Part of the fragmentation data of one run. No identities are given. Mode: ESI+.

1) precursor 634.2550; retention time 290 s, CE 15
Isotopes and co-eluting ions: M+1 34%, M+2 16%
mz:531.1850 int:11
mz:531.1954 int:14
mz:532.1879 int:4
mz:533.1898 int:4
mz:533.2003 int:2
mz:547.1870 int:100
mz:548.1885 int:35
mz:549.1814 int:20
mz:549.2007 int:5
mz:550.1876 int:3
mz:560.2685 int:2
mz:576.2266 int:5
mz:576.2402 int:7
mz:577.2424 int:2
mz:634.2504 int:26
mz:634.2633 int:20

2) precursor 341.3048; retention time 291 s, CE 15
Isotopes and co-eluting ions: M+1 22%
mz:109.1024 int:8
mz:133.0947 int:2
mz:136.1124 int:3
mz:140.1123 int:4
mz:147.1185 int:2
mz:182.1068 int:3
mz:183.0932 int:2
mz:184.1742 int:2
mz:224.1130 int:3
mz:226.2139 int:3
mz:240.2319 int:100
mz:241.2310 int:4
mz:241.2375 int:8
mz:296.2895 int:4
mz:296.3010 int:3
mz:317.3619 int:2
mz:327.2511 int:2
mz:341.3022 int:10

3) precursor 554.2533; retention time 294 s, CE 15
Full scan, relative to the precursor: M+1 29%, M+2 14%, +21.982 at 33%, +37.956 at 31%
mz:148.0057 int:9
mz:193.1572 int:10
mz:411.2295 int:37
mz:429.2408 int:49
mz:430.2441 int:15
mz:431.2392 int:18
mz:500.2155 int:45
mz:500.2273 int:33
mz:501.2245 int:9
mz:502.2221 int:9
mz:518.2294 int:69
mz:519.2253 int:12
mz:519.2365 int:11
mz:519.2443 int:13
mz:520.2475 int:9
mz:536.2427 int:92
mz:537.2487 int:19
mz:554.2478 int:100

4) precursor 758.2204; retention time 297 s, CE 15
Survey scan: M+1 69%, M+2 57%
mz:147.0663 int:27
mz:184.0732 int:81
mz:207.0292 int:10
mz:207.0363 int:7
mz:221.0846 int:27
mz:222.0830 int:8
mz:266.9981 int:15
mz:281.0506 int:100
mz:282.0529 int:33
mz:283.0477 int:9
mz:326.9667 int:14
mz:341.0172 int:51
mz:342.0163 int:18
mz:355.0676 int:12
mz:417.0384 int:9
mz:429.0891 int:13
mz:503.1098 int:13
mz:758.2206 int:19

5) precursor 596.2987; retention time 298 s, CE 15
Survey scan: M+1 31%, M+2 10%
mz:126.0249 int:13
mz:127.0322 int:20
mz:185.0984 int:100
mz:186.1019 int:8
mz:186.1070 int:12
mz:198.1038 int:9
mz:201.1039 int:6
mz:210.1070 int:10
mz:211.1145 int:8
mz:224.1187 int:7
mz:278.1839 int:13
mz:278.1917 int:6
mz:384.1881 int:6
mz:384.1962 int:15
mz:552.3083 int:78
mz:553.3131 int:27
mz:596.2967 int:17
mz:596.3076 int:5

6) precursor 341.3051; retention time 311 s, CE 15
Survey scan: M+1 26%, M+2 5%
mz:107.0839 int:4
mz:109.0290 int:3
mz:123.1170 int:4
mz:130.0717 int:3
mz:145.0703 int:3
mz:165.0686 int:3
mz:181.0432 int:3
mz:184.0751 int:5
mz:186.0930 int:4
mz:207.0768 int:3
mz:226.2165 int:5
mz:240.0595 int:3
mz:240.2328 int:100
mz:241.2352 int:14
mz:296.2951 int:5
mz:326.9609 int:4
mz:326.9696 int:4
mz:341.3049 int:18

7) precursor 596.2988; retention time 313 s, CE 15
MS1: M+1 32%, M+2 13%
mz:126.0254 int:13
mz:127.0333 int:17
mz:185.0987 int:100
mz:186.1046 int:12
mz:198.1055 int:17
mz:201.1032 int:6
mz:210.1031 int:5
mz:211.1149 int:13
mz:212.1210 int:5
mz:278.1860 int:14
mz:298.1588 int:5
mz:384.1941 int:19
mz:534.2943 int:8
mz:552.3078 int:91
mz:553.3117 int:35
mz:554.3057 int:6
mz:554.3225 int:6
mz:596.3000 int:19

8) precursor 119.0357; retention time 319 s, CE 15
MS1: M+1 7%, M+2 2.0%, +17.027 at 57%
mz:107.0599 int:94
mz:119.0373 int:100

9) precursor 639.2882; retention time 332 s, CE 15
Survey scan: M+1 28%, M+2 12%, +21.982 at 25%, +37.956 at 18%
mz:105.0703 int:4
mz:136.9301 int:4
mz:152.0740 int:4
mz:184.0717 int:7
mz:188.0943 int:5
mz:269.2283 int:4
mz:283.2610 int:10
mz:283.2671 int:5
mz:337.2741 int:5
mz:339.2882 int:39
mz:341.3108 int:8
mz:361.2790 int:4
mz:459.2239 int:6
mz:463.2148 int:8
mz:463.2240 int:5
mz:501.3730 int:5
mz:558.3110 int:8
mz:639.2856 int:100

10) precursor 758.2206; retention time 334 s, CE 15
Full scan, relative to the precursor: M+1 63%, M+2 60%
mz:147.0662 int:25
mz:184.0737 int:40
mz:207.0318 int:20
mz:221.0842 int:32
mz:281.0517 int:100
mz:282.0444 int:7
mz:282.0531 int:16
mz:283.0450 int:6
mz:326.9672 int:13
mz:341.0099 int:11
mz:341.0170 int:36
mz:342.0168 int:12
mz:355.0696 int:14
mz:415.0362 int:18
mz:429.0923 int:8
mz:430.0867 int:9
mz:503.1113 int:9
mz:758.2166 int:10

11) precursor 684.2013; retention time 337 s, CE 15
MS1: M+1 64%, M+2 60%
mz:145.0505 int:9
mz:147.0663 int:35
mz:207.0318 int:39
mz:221.0850 int:45
mz:266.9974 int:23
mz:267.0023 int:9
mz:268.9918 int:9
mz:281.0509 int:36
mz:282.0508 int:10
mz:324.9879 int:9
mz:341.0179 int:100
mz:342.0144 int:21
mz:342.0252 int:10
mz:343.0148 int:29
mz:355.0706 int:25
mz:400.9843 int:21
mz:401.9825 int:14
mz:429.0893 int:46

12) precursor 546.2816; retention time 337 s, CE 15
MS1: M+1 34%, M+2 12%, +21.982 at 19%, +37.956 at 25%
mz:119.0866 int:68
mz:121.1028 int:47
mz:137.0476 int:42
mz:171.1156 int:42
mz:184.0716 int:87
mz:184.0911 int:44
mz:186.1081 int:41
mz:287.2382 int:39
mz:300.2283 int:61
mz:300.2356 int:100
mz:302.2431 int:42
mz:362.2808 int:47
mz:392.3137 int:63
mz:432.2724 int:54
mz:502.3197 int:55
mz:503.3291 int:43
mz:503.3467 int:89
mz:504.3210 int:77

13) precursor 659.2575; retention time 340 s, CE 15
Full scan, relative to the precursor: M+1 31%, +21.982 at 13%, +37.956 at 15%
mz:125.0048 int:7
mz:150.1021 int:4
mz:166.0177 int:4
mz:173.0974 int:4
mz:184.0774 int:5
mz:265.1715 int:4
mz:298.9885 int:7
mz:302.9583 int:13
mz:302.9666 int:60
mz:479.1865 int:52
mz:479.1961 int:24
mz:480.1884 int:13
mz:481.2063 int:75
mz:482.2150 int:15
mz:495.2617 int:4
mz:641.2554 int:7
mz:659.2517 int:100
mz:659.2636 int:85

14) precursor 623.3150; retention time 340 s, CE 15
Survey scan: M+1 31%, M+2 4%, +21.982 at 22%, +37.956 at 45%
mz:176.9941 int:9
mz:189.1632 int:5
mz:203.0553 int:6
mz:265.0085 int:20
mz:283.0171 int:23
mz:283.0247 int:13
mz:341.3040 int:48
mz:341.3147 int:14
mz:342.3107 int:4
mz:362.2775 int:8
mz:381.3003 int:5
mz:443.2483 int:38
mz:443.2575 int:30
mz:444.2479 int:5
mz:444.2582 int:6
mz:461.2602 int:16
mz:462.2664 int:4
mz:623.3149 int:100

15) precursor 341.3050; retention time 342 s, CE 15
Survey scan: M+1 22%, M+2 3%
mz:104.0789 int:6
mz:109.1027 int:5
mz:123.1171 int:5
mz:126.1445 int:4
mz:144.0800 int:9
mz:149.0398 int:4
mz:151.0854 int:3
mz:155.0640 int:3
mz:226.2166 int:3
mz:238.1502 int:3
mz:240.2322 int:93
mz:241.2308 int:5
mz:241.2388 int:6
mz:281.1786 int:4
mz:295.7105 int:3
mz:296.2888 int:3
mz:326.9622 int:7
mz:341.3046 int:100

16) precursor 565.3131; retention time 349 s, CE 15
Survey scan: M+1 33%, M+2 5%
mz:107.9565 int:17
mz:109.0276 int:14
mz:125.0015 int:17
mz:155.0071 int:21
mz:155.0145 int:31
mz:184.0748 int:33
mz:244.8996 int:36
mz:283.2642 int:16
mz:327.2856 int:18
mz:341.2961 int:41
mz:341.3033 int:100
mz:341.3107 int:73
mz:342.3062 int:38
mz:429.3199 int:17
mz:447.2563 int:24
mz:448.2436 int:14
mz:464.6649 int:22
mz:565.3066 int:14

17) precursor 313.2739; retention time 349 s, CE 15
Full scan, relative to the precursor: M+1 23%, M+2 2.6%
mz:109.0544 int:4
mz:112.0204 int:4
mz:121.0111 int:8
mz:133.0525 int:9
mz:138.0383 int:6
mz:140.0175 int:100
mz:141.0202 int:5
mz:142.0140 int:5
mz:148.0241 int:3
mz:149.0059 int:16
mz:162.8106 int:5
mz:166.0325 int:61
mz:167.0355 int:5
mz:168.0285 int:4
mz:208.0424 int:34
mz:209.0474 int:8
mz:209.1023 int:3
mz:254.1261 int:5

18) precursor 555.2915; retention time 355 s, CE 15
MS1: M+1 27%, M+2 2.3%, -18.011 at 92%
mz:107.0791 int:4
mz:109.1003 int:4
mz:125.0017 int:3
mz:131.0836 int:4
mz:155.0110 int:100
mz:156.0141 int:3
mz:239.2316 int:5
mz:253.0928 int:3
mz:313.2737 int:98
mz:314.2787 int:18
mz:315.2798 int:3
mz:317.0631 int:4
mz:370.4419 int:4
mz:383.2819 int:4
mz:393.2407 int:6
mz:429.2374 int:3
mz:518.2273 int:4
mz:536.2363 int:5

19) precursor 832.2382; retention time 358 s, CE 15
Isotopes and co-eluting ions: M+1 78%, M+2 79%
mz:147.0663 int:18
mz:184.0757 int:9
mz:207.0314 int:14
mz:221.0851 int:36
mz:266.9987 int:25
mz:267.9992 int:9
mz:281.0504 int:62
mz:282.0504 int:10
mz:326.9661 int:9
mz:341.0184 int:24
mz:342.0196 int:14
mz:355.0685 int:100
mz:356.0647 int:14
mz:356.0718 int:16
mz:357.0637 int:12
mz:357.0746 int:9
mz:400.9834 int:14
mz:429.0881 int:7

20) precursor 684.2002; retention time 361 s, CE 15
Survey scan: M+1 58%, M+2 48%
mz:147.0664 int:21
mz:148.0673 int:17
mz:149.0448 int:20
mz:207.0315 int:22
mz:207.0368 int:17
mz:221.0851 int:32
mz:222.0836 int:15
mz:266.9985 int:20
mz:281.0525 int:28
mz:324.9842 int:13
mz:341.0187 int:100
mz:342.0197 int:47
mz:343.0110 int:12
mz:355.0689 int:43
mz:356.0686 int:14
mz:429.0882 int:42
mz:430.0851 int:16
mz:684.2017 int:21

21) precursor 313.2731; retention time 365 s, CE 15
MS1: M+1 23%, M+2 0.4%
mz:105.0707 int:42
mz:109.0538 int:45
mz:110.0619 int:33
mz:112.0216 int:54
mz:130.0628 int:54
mz:133.0542 int:60
mz:140.0165 int:100
mz:141.0213 int:52
mz:149.0087 int:39
mz:166.0302 int:65
mz:166.0376 int:30
mz:167.0396 int:34
mz:167.0730 int:37
mz:171.0633 int:46
mz:197.0830 int:37
mz:208.0439 int:36
mz:220.1269 int:39
mz:239.1306 int:26

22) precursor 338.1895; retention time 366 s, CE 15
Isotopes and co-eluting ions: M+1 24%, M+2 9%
mz:100.0245 int:5
mz:109.0998 int:8
mz:109.1052 int:7
mz:124.0523 int:6
mz:125.0163 int:14
mz:126.0244 int:28
mz:127.0330 int:26
mz:155.0859 int:7
mz:181.9444 int:5
mz:184.0888 int:8
mz:185.0981 int:100
mz:186.1028 int:13
mz:234.1883 int:5
mz:237.1066 int:6
mz:279.1084 int:6
mz:279.1151 int:8
mz:281.1560 int:6
mz:338.1880 int:19

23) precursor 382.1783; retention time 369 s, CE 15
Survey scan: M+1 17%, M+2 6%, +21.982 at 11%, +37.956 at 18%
mz:100.0209 int:5
mz:125.0172 int:8
mz:126.0255 int:36
mz:127.0195 int:5
mz:127.0328 int:31
mz:131.0855 int:3
mz:157.0677 int:4
mz:184.0861 int:5
mz:184.0934 int:3
mz:185.0981 int:100
mz:186.0980 int:4
mz:186.1065 int:16
mz:187.0910 int:4
mz:191.0680 int:4
mz:279.1160 int:14
mz:280.1204 int:3
mz:324.3264 int:6
mz:338.1890 int:34

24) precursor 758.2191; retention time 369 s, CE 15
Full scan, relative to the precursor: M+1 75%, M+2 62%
mz:147.0664 int:29
mz:184.0741 int:27
mz:207.0310 int:27
mz:221.0838 int:47
mz:266.9995 int:20
mz:281.0509 int:100
mz:282.0503 int:33
mz:282.0575 int:10
mz:283.0457 int:14
mz:326.9669 int:17
mz:341.0175 int:56
mz:342.0141 int:22
mz:355.0704 int:26
mz:356.0714 int:13
mz:415.0346 int:20
mz:429.0838 int:11
mz:429.0940 int:11
mz:503.1089 int:30

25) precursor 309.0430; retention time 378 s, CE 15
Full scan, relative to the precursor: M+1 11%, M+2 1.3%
mz:101.1074 int:62
mz:107.0850 int:70
mz:124.0848 int:65
mz:125.0730 int:67
mz:140.0166 int:71
mz:156.0097 int:100
mz:163.1782 int:68
mz:165.0486 int:63
mz:166.0301 int:88
mz:166.0358 int:63
mz:167.0481 int:68
mz:174.9960 int:77
mz:181.0086 int:80
mz:181.0138 int:62
mz:181.1036 int:62
mz:194.1581 int:65
mz:199.1537 int:67
mz:262.1774 int:95

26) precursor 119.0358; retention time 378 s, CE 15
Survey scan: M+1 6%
mz:119.0348 int:100

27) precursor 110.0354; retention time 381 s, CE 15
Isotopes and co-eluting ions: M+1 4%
mz:110.0318 int:16
mz:110.0374 int:100

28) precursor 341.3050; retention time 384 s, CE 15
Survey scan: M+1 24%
mz:100.0773 int:12
mz:159.9688 int:20
mz:168.9422 int:18
mz:170.0700 int:10
mz:184.0676 int:12
mz:184.0974 int:13
mz:190.1448 int:11
mz:192.2305 int:19
mz:212.0994 int:10
mz:220.1322 int:10
mz:240.2273 int:22
mz:240.2326 int:100
mz:268.3157 int:15
mz:285.0014 int:16
mz:306.1960 int:11
mz:336.0076 int:17
mz:338.2456 int:12
mz:341.3046 int:66

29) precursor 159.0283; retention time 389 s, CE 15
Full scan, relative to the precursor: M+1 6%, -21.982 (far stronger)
mz:101.0584 int:50
mz:119.2901 int:71
mz:126.2206 int:100
mz:140.3235 int:36
mz:143.0599 int:76
mz:144.0763 int:42

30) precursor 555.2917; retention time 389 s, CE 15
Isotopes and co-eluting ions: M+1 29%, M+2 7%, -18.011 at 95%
mz:155.0091 int:19
mz:155.0129 int:11
mz:156.0162 int:2
mz:159.0280 int:100
mz:187.1662 int:2
mz:227.2003 int:2
mz:290.9692 int:2
mz:291.0697 int:48
mz:313.2737 int:36
mz:314.2786 int:10
mz:317.0578 int:3
mz:383.2822 int:2

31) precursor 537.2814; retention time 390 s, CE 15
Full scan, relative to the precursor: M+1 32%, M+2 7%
mz:137.0468 int:100
mz:137.1471 int:13
mz:147.0635 int:17
mz:155.0081 int:19
mz:155.0136 int:15
mz:184.0709 int:11
mz:185.0981 int:10
mz:185.1032 int:11
mz:192.9578 int:11
mz:282.0520 int:17
mz:283.0496 int:15
mz:299.0560 int:11
mz:313.2742 int:83
mz:314.2695 int:29
mz:419.0958 int:13
mz:470.1804 int:14
mz:478.1039 int:9
mz:481.2599 int:30

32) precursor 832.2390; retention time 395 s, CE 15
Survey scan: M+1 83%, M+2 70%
mz:147.0650 int:16
mz:207.0323 int:10
mz:221.0817 int:26
mz:221.0896 int:14
mz:222.0850 int:12
mz:266.9982 int:35
mz:281.0504 int:59
mz:282.0487 int:10
mz:283.0496 int:13
mz:341.0164 int:20
mz:342.0164 int:11
mz:355.0703 int:100
mz:356.0661 int:8
mz:357.0659 int:20
mz:400.9843 int:8
mz:415.0359 int:10
mz:429.0850 int:8
mz:832.2385 int:10

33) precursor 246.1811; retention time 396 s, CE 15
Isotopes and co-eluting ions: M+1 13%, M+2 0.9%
mz:100.0768 int:36
mz:110.0608 int:3
mz:117.1031 int:100
mz:118.0887 int:9
mz:120.0818 int:2
mz:122.0719 int:3
mz:123.0760 int:3
mz:124.0745 int:2
mz:133.0749 int:2
mz:136.0617 int:2
mz:149.1060 int:3
mz:170.0785 int:3
mz:170.0844 int:2
mz:171.0651 int:2
mz:188.9883 int:2
mz:246.1814 int:23

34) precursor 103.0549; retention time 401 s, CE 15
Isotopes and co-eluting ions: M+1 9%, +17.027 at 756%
mz:103.0535 int:100
mz:103.2171 int:26

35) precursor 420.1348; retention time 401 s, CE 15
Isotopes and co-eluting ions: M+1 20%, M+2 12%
mz:117.0703 int:5
mz:163.9805 int:22
mz:179.9798 int:5
mz:207.9706 int:35
mz:208.0291 int:7
mz:208.0340 int:10
mz:209.9723 int:6
mz:223.0531 int:70
mz:225.0543 int:6
mz:267.0398 int:6
mz:267.0482 int:8
mz:333.0663 int:100
mz:334.0665 int:7
mz:334.0732 int:5
mz:335.0595 int:12
mz:335.0755 int:7
mz:398.0921 int:5
mz:420.1359 int:37

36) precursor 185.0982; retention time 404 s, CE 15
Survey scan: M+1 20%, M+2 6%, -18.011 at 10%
mz:111.9071 int:11
mz:115.0489 int:18
mz:115.0552 int:85
mz:115.0861 int:23
mz:116.0490 int:24
mz:116.0603 int:28
mz:117.0580 int:20
mz:118.0606 int:20
mz:118.0684 int:70
mz:122.0799 int:11
mz:123.0947 int:21
mz:125.0188 int:100
mz:126.0270 int:92
mz:127.0291 int:25
mz:141.0743 int:19
mz:143.0732 int:58
mz:160.0858 int:12
mz:185.0992 int:31

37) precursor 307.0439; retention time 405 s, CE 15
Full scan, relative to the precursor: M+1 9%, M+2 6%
mz:101.9641 int:36
mz:103.9880 int:31
mz:109.0765 int:36
mz:124.0764 int:51
mz:143.0767 int:33
mz:147.9757 int:63
mz:158.0302 int:29
mz:164.9772 int:32
mz:175.0031 int:66
mz:177.0273 int:42
mz:180.0628 int:33
mz:194.8966 int:50
mz:198.1132 int:47
mz:200.1087 int:31
mz:221.0210 int:44
mz:234.1348 int:42
mz:253.1589 int:58
mz:307.0418 int:100

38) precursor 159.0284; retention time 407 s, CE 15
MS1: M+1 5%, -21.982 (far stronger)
mz:103.0518 int:12
mz:112.1094 int:17
mz:112.1136 int:18
mz:113.0576 int:11
mz:113.1157 int:18
mz:115.0553 int:28
mz:117.0598 int:23
mz:119.0325 int:12
mz:128.0565 int:15
mz:130.0643 int:85
mz:130.0691 int:17
mz:132.0478 int:10
mz:132.0806 int:100
mz:132.0856 int:35
mz:133.0753 int:10
mz:140.0479 int:18
mz:142.0687 int:20
mz:143.0709 int:11

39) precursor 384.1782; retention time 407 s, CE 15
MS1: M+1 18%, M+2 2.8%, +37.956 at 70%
mz:100.0182 int:3
mz:101.0101 int:4
mz:125.0172 int:15
mz:126.0254 int:36
mz:127.0144 int:4
mz:127.0292 int:13
mz:127.0336 int:6
mz:128.0205 int:19
mz:129.0285 int:6
mz:157.0674 int:3
mz:158.1176 int:3
mz:172.0728 int:5
mz:185.0981 int:100
mz:186.0983 int:48
mz:186.1034 int:47
mz:187.0943 int:68
mz:188.0995 int:8
mz:243.0856 int:3

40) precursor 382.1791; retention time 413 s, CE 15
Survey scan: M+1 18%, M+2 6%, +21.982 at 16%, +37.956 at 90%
mz:125.0173 int:5
mz:126.0252 int:25
mz:127.0316 int:6
mz:157.0662 int:2
mz:170.0751 int:2
mz:185.0984 int:100
mz:186.1020 int:11
mz:187.0947 int:4
mz:338.1889 int:2

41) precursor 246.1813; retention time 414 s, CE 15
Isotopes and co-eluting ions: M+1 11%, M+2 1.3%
mz:100.0773 int:37
mz:101.0802 int:4
mz:106.0672 int:3
mz:108.0833 int:5
mz:117.1025 int:100
mz:118.1085 int:11
mz:123.0799 int:7
mz:152.0720 int:8
mz:169.0988 int:3
mz:170.0810 int:3
mz:183.1476 int:3
mz:188.1461 int:2
mz:191.0028 int:2
mz:201.1653 int:3
mz:215.7859 int:3
mz:230.8857 int:2
mz:246.1788 int:15
mz:246.1832 int:7

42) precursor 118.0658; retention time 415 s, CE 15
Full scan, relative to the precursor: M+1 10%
mz:102.0498 int:9
mz:103.0550 int:100
mz:104.0567 int:5
mz:118.0619 int:8
mz:118.0669 int:34

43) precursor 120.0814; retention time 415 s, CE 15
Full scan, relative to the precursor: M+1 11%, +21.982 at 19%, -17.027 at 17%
mz:103.0569 int:100
mz:104.0600 int:22
mz:118.0617 int:13
mz:118.0688 int:8
mz:120.0814 int:11

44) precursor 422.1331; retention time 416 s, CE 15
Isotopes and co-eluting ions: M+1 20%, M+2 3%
mz:144.0934 int:16
mz:163.9827 int:21
mz:172.1381 int:14
mz:207.9713 int:32
mz:210.0299 int:28
mz:210.0513 int:17
mz:223.0501 int:18
mz:224.0692 int:15
mz:225.0520 int:75
mz:226.0626 int:14
mz:249.0628 int:26
mz:250.0847 int:25
mz:322.3034 int:19
mz:334.0654 int:23
mz:334.0742 int:46
mz:335.0642 int:100
mz:339.0006 int:18
mz:362.0672 int:22

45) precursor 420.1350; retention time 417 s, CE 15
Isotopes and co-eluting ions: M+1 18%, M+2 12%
mz:163.9797 int:16
mz:179.9750 int:8
mz:188.1251 int:2
mz:207.9715 int:17
mz:208.0319 int:8
mz:223.0537 int:35
mz:225.0492 int:3
mz:267.0451 int:5
mz:317.0726 int:10
mz:333.0666 int:100
mz:333.8987 int:3
mz:334.0672 int:10
mz:334.0742 int:5
mz:335.0648 int:18
mz:361.0621 int:4
mz:420.1364 int:11

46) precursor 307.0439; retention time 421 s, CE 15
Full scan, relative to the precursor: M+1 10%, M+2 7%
mz:112.1133 int:34
mz:118.9037 int:30
mz:118.9710 int:31
mz:129.1410 int:29
mz:130.0318 int:28
mz:170.9490 int:100
mz:174.9993 int:43
mz:175.0047 int:65
mz:206.1189 int:40
mz:216.1192 int:40
mz:230.1007 int:37
mz:247.1150 int:28
mz:257.0079 int:28
mz:262.1768 int:28
mz:266.9943 int:29
mz:280.9372 int:30
mz:290.2105 int:31
mz:307.0420 int:66

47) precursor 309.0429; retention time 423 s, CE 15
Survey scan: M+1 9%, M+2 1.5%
mz:100.0762 int:75
mz:112.1144 int:56
mz:113.1108 int:100
mz:114.0761 int:86
mz:117.0703 int:65
mz:119.0859 int:76
mz:134.0840 int:57
mz:149.0980 int:85
mz:152.0726 int:70
mz:177.0017 int:65
mz:186.1099 int:83
mz:190.1443 int:86
mz:197.1324 int:70
mz:198.1309 int:86
mz:253.1899 int:62
mz:263.1725 int:76
mz:266.2026 int:79
mz:292.2282 int:57

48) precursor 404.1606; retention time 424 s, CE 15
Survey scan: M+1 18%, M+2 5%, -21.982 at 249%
mz:133.0631 int:8
mz:148.0099 int:8
mz:164.0012 int:34
mz:164.0060 int:10
mz:165.0102 int:12
mz:175.0742 int:5
mz:191.9980 int:27
mz:192.0578 int:28
mz:207.0817 int:54
mz:208.0844 int:7
mz:246.1817 int:23
mz:251.0715 int:13
mz:271.0863 int:17
mz:301.1006 int:26
mz:317.0931 int:100
mz:318.0958 int:31
mz:365.8705 int:5
mz:404.1594 int:18

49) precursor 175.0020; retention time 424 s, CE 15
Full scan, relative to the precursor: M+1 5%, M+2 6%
mz:107.0375 int:100
mz:115.0545 int:18
mz:133.0737 int:16
mz:133.0799 int:32
mz:133.1051 int:39
mz:134.0447 int:75
mz:137.0440 int:21
mz:143.0721 int:25
mz:148.0722 int:21
mz:162.0427 int:15

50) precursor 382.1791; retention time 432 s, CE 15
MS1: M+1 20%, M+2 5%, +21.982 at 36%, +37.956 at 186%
mz:122.0727 int:6
mz:123.0786 int:5
mz:125.0170 int:10
mz:126.0259 int:30
mz:127.0281 int:5
mz:127.0348 int:7
mz:185.0985 int:100
mz:186.1017 int:14
mz:186.1122 int:2
mz:187.0950 int:7
mz:338.1893 int:3
mz:382.1769 int:3

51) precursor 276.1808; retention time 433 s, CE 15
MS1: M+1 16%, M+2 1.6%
mz:108.0462 int:4
mz:120.0781 int:4
mz:123.0008 int:5
mz:128.0644 int:5
mz:130.0760 int:4
mz:134.1190 int:7
mz:149.0909 int:3
mz:149.1064 int:6
mz:171.0360 int:5
mz:173.0504 int:32
mz:183.0377 int:11
mz:190.0876 int:4
mz:201.0460 int:100
mz:202.0459 int:6
mz:202.0511 int:9
mz:218.0603 int:3
mz:234.1884 int:3
mz:247.1285 int:3

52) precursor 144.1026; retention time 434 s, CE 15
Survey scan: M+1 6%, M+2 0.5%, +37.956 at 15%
mz:102.0556 int:3
mz:128.0742 int:1
mz:144.1027 int:100

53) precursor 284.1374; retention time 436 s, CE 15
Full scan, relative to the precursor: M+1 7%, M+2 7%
mz:144.1027 int:100
mz:145.1052 int:4
mz:166.0846 int:4

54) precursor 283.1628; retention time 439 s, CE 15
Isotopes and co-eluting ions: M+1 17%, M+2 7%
mz:110.0355 int:4
mz:122.0954 int:2
mz:135.0308 int:26
mz:140.0686 int:33
mz:144.1032 int:11
mz:152.0566 int:38
mz:166.0843 int:100
mz:167.0875 int:7

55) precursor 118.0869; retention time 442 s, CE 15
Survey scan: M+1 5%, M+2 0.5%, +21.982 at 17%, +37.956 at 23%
mz:102.0564 int:1
mz:110.9928 int:1
mz:115.0484 int:1
mz:118.0872 int:100

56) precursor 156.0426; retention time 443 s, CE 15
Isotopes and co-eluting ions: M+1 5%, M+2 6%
mz:105.0682 int:93
mz:108.0474 int:100
mz:116.0587 int:39
mz:129.0699 int:35
mz:141.0312 int:42
mz:156.0445 int:72

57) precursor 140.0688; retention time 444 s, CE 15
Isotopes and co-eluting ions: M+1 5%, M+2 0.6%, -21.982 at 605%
mz:128.0458 int:56
mz:140.0681 int:100

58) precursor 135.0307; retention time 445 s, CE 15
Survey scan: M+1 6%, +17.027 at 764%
mz:110.0317 int:20
mz:110.0364 int:30
mz:119.0362 int:100
mz:135.0298 int:14

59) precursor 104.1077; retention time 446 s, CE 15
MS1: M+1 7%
mz:100.4103 int:9
mz:101.8033 int:10
mz:104.1085 int:100

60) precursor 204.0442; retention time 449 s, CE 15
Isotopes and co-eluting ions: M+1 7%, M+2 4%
mz:101.0176 int:100
mz:103.0130 int:5

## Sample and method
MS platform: Waters SYNAPT G2-S
